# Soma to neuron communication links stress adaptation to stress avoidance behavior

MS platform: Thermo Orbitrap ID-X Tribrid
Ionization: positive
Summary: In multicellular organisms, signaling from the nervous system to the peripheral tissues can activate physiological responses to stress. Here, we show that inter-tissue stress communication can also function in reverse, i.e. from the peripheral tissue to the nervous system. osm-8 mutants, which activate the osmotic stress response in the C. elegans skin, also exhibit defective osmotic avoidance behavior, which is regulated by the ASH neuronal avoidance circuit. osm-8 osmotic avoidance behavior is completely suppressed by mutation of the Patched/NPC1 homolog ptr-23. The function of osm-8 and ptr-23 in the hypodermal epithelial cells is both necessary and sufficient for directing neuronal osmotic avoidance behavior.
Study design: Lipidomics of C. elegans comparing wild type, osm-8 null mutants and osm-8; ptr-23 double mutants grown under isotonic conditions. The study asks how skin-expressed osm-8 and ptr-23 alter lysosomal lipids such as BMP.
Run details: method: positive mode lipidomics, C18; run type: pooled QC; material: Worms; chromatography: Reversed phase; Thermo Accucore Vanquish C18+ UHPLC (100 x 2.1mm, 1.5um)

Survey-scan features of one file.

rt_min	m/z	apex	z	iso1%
14.44	388.2694	2.1e5	-	-
14.44	462.3061	2.1e5	-	-
14.44	348.2380	2.0e5	-	-
14.44	446.2748	1.9e5	-	-
14.44	679.4696	1.8e5	-	-
14.44	460.2905	1.8e5	-	-
14.44	462.2697	1.7e5	-	-
14.44	446.3111	1.6e5	-	-
14.44	358.2225	1.5e5	-	-
14.46	772.5854	6.3e5	1	46
14.46	392.2644	2.4e5	-	-
14.46	688.5277	2.2e5	-	-
14.46	641.5146	1.7e5	-	-
14.49	740.5588	3.7e5	1	48
14.49	834.5979	3.4e5	1	51
14.49	870.6692	2.9e5	1	48
14.49	478.3890	2.4e5	-	-
14.49	267.1591	2.0e5	-	-
14.49	422.2748	1.6e5	-	-
14.51	714.5432	1.8e6	1	43
14.51	850.6316	7.0e5	1	54
14.51	1488.0997	6.8e5	1	98
14.51	766.5358	6.1e5	1	50
14.51	756.5538	3.0e5	1	59
14.51	1458.0896	1.6e5	1	97
14.54	728.5591	9.1e5	1	41
14.54	794.6055	5.0e5	1	56
14.54	1450.0843	3.3e5	1	80
14.54	290.1598	2.8e5	-	-
14.54	478.3010	2.0e5	-	-
14.54	325.2008	1.6e5	-	-
14.56	1476.1002	6.8e5	1	106
14.56	364.2330	3.8e5	-	-
14.56	350.2173	3.4e5	-	-
14.56	288.2533	3.2e5	-	-
14.56	764.5555	2.4e5	-	-
14.56	418.2436	2.3e5	-	-
14.56	849.6017	2.1e5	-	-
14.56	255.1591	1.7e5	-	-
14.56	1439.0883	1.7e5	-	-
14.56	676.5275	1.7e5	-	-
14.56	285.1697	1.6e5	-	-
14.59	784.6212	1.8e6	1	47
14.59	339.2893	4.7e5	1	25
14.59	406.2435	4.5e5	1	23
14.59	408.2591	3.2e5	-	-
14.59	790.6399	2.9e5	1	48
14.59	829.6395	2.1e5	1	58
14.59	274.1649	1.9e5	-	-
14.59	778.6148	1.6e5	-	-
14.61	436.3421	1.2e6	1	26
14.61	805.6064	9.5e5	1	46
14.61	826.6318	9.4e5	1	56
14.61	788.5801	9.1e5	1	43
14.61	1464.1009	9.0e5	1	92
14.61	833.6373	6.6e5	1	50
14.61	754.5355	5.6e5	1	47
14.61	413.2662	5.1e5	1	28
14.61	538.3131	3.7e5	-	-
14.61	390.2486	3.6e5	-	-
14.61	404.2642	3.4e5	-	-
14.61	334.2224	2.8e5	-	-
14.61	810.5619	2.8e5	1	57
14.61	635.5440	2.8e5	1	24
14.61	464.2853	2.6e5	-	-
14.61	820.6545	2.3e5	1	45
14.61	784.5843	2.1e5	1	55
14.61	402.2486	2.0e5	-	-
14.61	374.2174	2.0e5	-	-
14.61	520.3022	2.0e5	-	-
14.61	404.2278	2.0e5	-	-
14.61	378.2486	1.6e5	-	-
14.61	846.6325	1.5e5	-	-
14.61	363.2209	1.5e5	-	-
14.64	772.6213	1.7e6	1	47
14.64	824.6165	4.5e5	1	57
14.64	746.6056	3.3e5	1	43
14.64	808.6212	3.2e5	1	49
14.64	304.1755	1.9e5	-	-
14.64	316.1755	1.7e5	-	-
14.66	646.5403	5.7e5	1	48
14.66	696.6495	4.9e5	1	53
14.66	774.5403	2.1e5	-	-
14.66	1484.1063	1.9e5	1	103
14.69	800.6551	5.1e5	-	-
14.71	800.5668	9.1e5	1	64
14.71	801.6587	5.1e5	-	-
14.71	530.4779	4.9e5	1	36
14.71	800.5520	4.0e5	1	57
14.71	596.5249	3.1e5	1	50
14.71	838.5716	2.5e5	1	48
14.71	733.5845	2.0e5	1	32
14.71	1497.1070	1.7e5	-	-
14.74	782.5693	5.0e5	1	54
14.74	887.7214	4.2e5	1	62
14.74	1211.4111	2.1e5	2	175
14.77	811.6060	5.1e5	2	114
14.77	901.7351	2.9e5	1	67
14.77	800.6928	2.5e5	1	34
14.77	917.7308	2.5e5	1	57
14.77	798.6004	1.6e5	2	64
14.79	832.6539	4.9e5	1	45
14.79	796.5822	4.1e5	1	55
14.79	684.5561	3.7e5	1	49
14.79	823.1009	1.6e5	-	-
14.82	690.5428	6.0e5	1	45
14.82	742.5745	4.9e5	1	43
14.84	497.4564	1.2e6	1	33
14.84	686.6292	1.1e6	1	42
14.84	511.5084	8.9e5	1	26
14.84	542.5143	6.6e5	-	-
14.84	514.4829	5.6e5	1	40
14.84	663.5535	4.7e5	-	-
14.84	699.6245	3.8e5	-	-
14.84	838.6309	3.4e5	1	57
14.84	555.5094	2.8e5	-	-
14.84	519.4382	2.5e5	-	-
14.84	584.5615	1.9e5	-	-
14.84	684.6131	1.5e5	-	-
14.87	770.6054	8.1e5	1	52
14.87	512.5023	2.1e5	1	46
14.87	641.5716	1.6e5	-	-
14.87	330.1912	1.6e5	-	-
14.89	762.5666	1.4e6	1	53
14.89	1455.1600	7.0e5	1	101
14.89	706.5381	5.3e5	1	38
14.89	1477.1427	2.6e5	1	95
14.89	747.6371	2.1e5	1	43
14.92	698.5928	1.8e6	1	44
14.92	756.6710	1.5e6	1	51
14.92	790.5959	1.3e6	1	49
14.92	728.6398	7.4e5	1	39
14.92	1332.0762	7.4e5	1	86
14.92	714.6246	5.2e5	-	-
14.92	676.5275	3.3e5	-	-
14.92	693.5066	3.0e5	-	-
14.92	405.4455	2.7e5	-	-
14.92	686.5924	1.6e5	-	-
14.94	778.5953	6.3e5	1	65
14.94	796.6210	5.9e5	1	65
14.94	807.6219	5.5e5	1	48
14.94	835.6534	4.7e5	1	59
14.94	525.5605	4.3e5	1	46
14.94	754.5360	3.3e5	1	48
14.94	1464.1012	2.7e5	1	84
14.94	804.6920	2.6e5	1	50
14.94	489.5394	2.5e5	-	-
14.94	657.6029	2.1e5	-	-
14.94	812.5789	1.8e5	-	-
14.94	434.2383	1.6e5	-	-
14.97	789.6475	9.0e5	1	55
14.97	787.6655	7.2e5	1	49
14.97	422.3993	5.6e5	1	33
14.97	537.5353	5.5e5	1	34
14.97	406.2435	4.3e5	-	-
14.97	582.5933	3.4e5	-	-
14.97	809.6477	2.4e5	-	-
14.97	832.7236	2.4e5	-	-
14.97	432.2955	2.3e5	-	-
14.97	1460.1054	1.9e5	1	99
14.99	850.6320	4.4e5	1	53
14.99	478.3890	3.1e5	-	-
14.99	316.2118	2.3e5	-	-
14.99	434.2748	2.0e5	-	-
14.99	750.5401	1.9e5	1	48
14.99	422.2748	1.8e5	-	-
15.02	634.5405	8.8e5	1	42
15.02	740.5589	7.8e5	1	48
15.02	413.2661	3.9e5	-	-
15.04	792.5510	2.2e5	-	-
15.04	777.6477	1.6e5	1	50
15.07	781.6190	5.9e5	1	46
15.07	884.6848	5.1e5	1	48
15.07	848.6135	5.1e5	1	53
15.07	808.5829	4.3e5	1	39
15.07	844.6534	3.6e5	1	49
15.07	674.5715	2.7e5	1	51
15.09	708.5115	6.1e5	1	49
15.09	836.6131	3.8e5	-	-
15.09	810.6365	3.8e5	1	40
15.09	721.5069	3.7e5	1	51
15.09	872.6839	3.6e5	-	-
15.09	750.5583	3.3e5	1	62
15.09	596.5248	3.2e5	1	46
15.09	334.2224	2.7e5	-	-
15.09	817.6414	2.2e5	-	-
15.09	672.6136	2.2e5	1	50
15.09	651.4958	2.1e5	1	43
15.12	367.3359	2.2e5	-	-
15.12	764.5756	1.6e5	1	49
15.15	838.6319	8.4e5	1	52
15.15	462.3061	2.0e5	-	-
15.15	446.3111	1.8e5	-	-
15.15	688.5870	1.5e5	1	53
15.17	436.3421	1.2e6	1	29
15.17	346.2224	4.3e5	-	-
15.17	364.2330	4.2e5	1	19
15.17	774.5406	3.8e5	1	49
15.17	420.2592	3.7e5	-	-
15.17	408.2591	3.5e5	-	-
15.17	448.2904	3.4e5	-	-
15.17	464.2853	2.7e5	-	-
15.17	392.2644	2.6e5	-	-
15.17	352.2330	2.2e5	-	-
15.17	478.3010	1.7e5	-	-
15.17	406.2799	1.7e5	-	-
15.20	674.6292	1.6e6	1	42
15.20	525.5605	1.1e6	1	41
15.20	679.5846	6.1e5	-	-
15.20	657.6029	5.0e5	1	45
15.20	489.5394	4.5e5	1	31
15.20	702.6606	4.2e5	-	-
15.20	782.5701	3.6e5	1	45
15.20	622.5405	3.3e5	-	-
15.20	446.2748	2.0e5	-	-
15.20	1494.1288	1.9e5	-	-
15.20	821.6744	1.8e5	-	-
15.20	700.6450	1.7e5	-	-
15.22	678.5434	2.8e5	-	-
15.22	830.6728	2.6e5	1	60
15.22	794.6036	2.1e5	-	-
15.25	660.5562	1.4e6	1	47
15.25	744.5539	6.1e5	1	48
15.25	766.5747	5.5e5	1	55
15.25	684.2028	5.4e5	1	70
15.27	811.6293	1.5e6	1	50
15.27	789.6852	8.0e5	-	-
15.27	872.6842	7.9e5	1	45
15.27	789.6950	6.4e5	1	49
15.27	758.6051	3.7e5	-	-
15.27	1488.1363	2.1e5	1	90
15.27	820.6531	1.7e5	-	-
15.27	1462.1186	1.6e5	1	91
15.27	789.5824	1.5e5	-	-
15.30	847.7004	5.8e5	1	60
15.30	1490.1118	5.2e5	1	94
15.30	754.6185	3.3e5	-	-
15.30	780.5510	2.8e5	1	56
15.32	702.5435	6.9e5	1	47
15.32	796.6208	6.1e5	1	53
15.32	1464.0988	2.0e5	-	-
15.32	754.5357	1.9e5	-	-
15.32	777.6124	1.8e5	-	-
15.35	850.6314	1.8e6	1	57
15.35	810.5977	1.3e6	1	49
15.35	788.6639	2.7e5	-	-
15.35	875.7206	1.5e5	1	42
15.35	905.7310	1.5e5	-	-
15.37	759.6368	9.4e5	-	-
15.37	672.5562	4.5e5	1	54
15.40	646.5405	1.5e6	1	44
15.40	544.4936	5.9e5	1	36
15.40	674.5727	3.1e5	-	-
15.40	651.4959	2.1e5	-	-
15.40	726.5408	1.9e5	-	-
15.42	717.5904	6.1e5	1	47
15.42	1432.1104	3.4e5	1	85
15.45	770.5692	5.5e5	1	55
15.45	1486.1208	2.8e5	1	99
15.45	728.6014	2.2e5	-	-
15.47	1456.1106	1.7e6	1	93
15.47	750.5403	1.0e6	1	40
15.47	738.5665	6.7e5	1	46
15.47	815.6629	4.0e5	1	57
15.47	650.5719	3.6e5	1	40
15.47	627.4960	3.6e5	-	-
15.47	775.6323	3.3e5	1	47
15.47	766.5979	3.2e5	1	61
15.47	1482.1267	2.5e5	1	91
15.47	901.7112	2.3e5	-	-
15.47	779.5929	2.2e5	1	48
15.47	829.6782	1.8e5	-	-
15.50	720.5538	1.1e6	1	42
15.50	495.5134	2.4e5	-	-
15.53	708.5115	4.2e5	-	-
15.53	300.1805	1.9e5	-	-
15.53	492.2802	1.7e5	-	-
15.55	730.6555	7.7e5	1	47
15.55	758.6865	7.5e5	1	51
15.55	756.5904	7.1e5	-	-
15.55	406.2435	4.9e5	-	-
15.55	686.5718	4.5e5	1	42
15.55	584.5249	4.0e5	1	45
15.55	786.6369	3.6e5	-	-
15.55	771.6818	2.5e5	-	-
15.55	589.4802	2.4e5	-	-
15.55	735.6112	2.2e5	-	-
15.58	784.5849	1.3e6	1	48
15.58	838.6323	5.7e5	1	54
15.58	840.6474	5.2e5	1	60
15.60	760.6213	1.1e6	1	46
15.60	766.5743	7.0e5	1	59
15.60	836.6135	5.6e5	1	50
15.60	774.6007	4.7e5	1	41
15.60	390.2486	4.1e5	1	19
15.60	422.2748	2.0e5	-	-
15.63	747.6011	1.6e6	1	48
15.63	796.5849	1.4e6	1	50
15.63	334.2224	3.0e5	-	-
15.63	302.1962	2.5e5	-	-
15.63	432.2955	2.5e5	-	-
15.63	700.5515	2.2e5	-	-
15.65	768.5904	7.7e5	1	46
15.65	610.5404	5.1e5	1	45
15.65	688.5876	2.9e5	-	-
15.65	388.2694	2.6e5	-	-
15.65	634.5405	2.1e5	-	-
15.68	660.5562	1.4e6	1	44
15.68	798.6369	9.5e5	1	53
15.68	362.2173	6.8e5	1	20
15.68	408.2591	4.1e5	-	-
15.68	757.5936	3.9e5	1	69
15.68	665.5116	3.3e5	-	-
15.68	352.2330	2.7e5	-	-
15.68	344.2067	1.9e5	-	-
15.70	677.5113	1.1e6	1	43
15.70	700.5875	9.5e5	1	48
15.70	852.6471	7.9e5	1	59
15.70	318.1911	6.1e5	-	-
15.70	478.3890	5.6e5	1	37
15.70	750.5584	4.3e5	1	55
15.70	744.5902	3.0e5	-	-
15.70	320.2068	2.4e5	-	-
15.70	353.3049	1.6e5	-	-
15.73	969.7112	4.8e5	1	56
15.73	817.6786	4.8e5	1	39
15.73	831.6945	3.3e5	-	-
15.73	336.2016	2.9e5	-	-
15.75	761.6526	1.4e6	1	49
15.75	752.5558	1.3e6	1	48
15.75	764.5814	6.7e5	1	60
15.75	697.3652	6.3e5	1	31
15.75	494.4931	3.0e5	-	-
15.78	596.5611	1.2e6	1	37
15.78	808.5848	9.4e5	1	51
15.78	720.5537	6.2e5	1	46
15.78	636.5713	2.4e5	-	-
15.78	664.6024	2.2e5	-	-
15.78	618.5428	1.9e5	-	-
15.80	1492.1303	1.1e6	1	97
15.80	768.5509	6.0e5	1	38
15.80	578.5504	5.5e5	1	43
15.80	826.6314	4.2e5	1	51
15.80	1446.1258	3.9e5	1	88
15.80	791.6276	3.6e5	1	39
15.80	686.5927	2.6e5	1	38
15.80	860.6840	1.9e5	1	42
15.80	833.6742	1.7e5	-	-
15.83	1462.1184	7.3e5	1	96
15.83	786.6001	2.7e5	1	39
15.83	738.5402	2.7e5	1	52
15.83	1484.1417	1.8e5	1	103
15.86	834.6693	3.8e5	1	50
15.86	776.5562	3.1e5	1	38
15.86	1470.1257	3.0e5	1	89
15.86	658.5616	2.9e5	1	44
15.86	798.5987	2.1e5	1	55
15.88	784.5848	7.0e5	1	45
15.88	844.6894	3.7e5	1	54
15.88	649.5597	2.3e5	-	-
15.88	814.6822	1.9e5	-	-
15.91	836.6133	1.1e6	1	54
15.91	791.6635	7.5e5	1	59
15.93	628.5873	1.6e6	1	45
15.93	831.7062	1.0e6	1	58
15.93	760.6211	7.0e5	1	57
15.93	1489.2040	2.6e5	1	132
15.96	610.5405	5.3e5	1	32
15.96	773.6895	4.7e5	-	-
15.96	1415.1599	1.5e5	-	-
15.98	755.6504	5.0e5	1	39
15.98	852.6469	4.7e5	1	43
15.98	664.5875	4.2e5	1	51
15.98	641.5114	3.4e5	1	39
15.98	740.6397	2.6e5	-	-
15.98	700.6448	2.2e5	-	-
15.98	1493.2283	1.6e5	-	-
16.01	742.6556	1.6e6	1	47
16.01	766.5734	8.9e5	1	45
16.01	796.5853	6.3e5	1	49
16.01	670.6341	4.1e5	-	-
16.01	360.2017	1.9e5	-	-
16.01	449.3374	1.8e5	-	-
16.03	511.5083	1.6e6	1	37
16.03	764.5820	6.2e5	1	60
16.03	556.5662	5.0e5	-	-
16.03	598.5404	4.8e5	1	37
16.03	433.4767	3.9e5	-	-
16.03	792.6128	2.9e5	-	-
16.03	533.4903	2.8e5	-	-
16.03	493.4979	2.6e5	-	-
16.03	761.6527	1.9e5	-	-
16.03	603.4959	1.5e5	-	-
16.06	835.6895	1.1e6	1	58
16.08	712.6448	1.0e6	1	45
16.08	808.6267	7.7e5	1	52
16.08	525.5603	3.7e5	-	-
16.08	759.6371	2.0e5	1	66
16.11	691.5844	1.4e6	1	44
16.11	831.7029	1.0e6	1	53
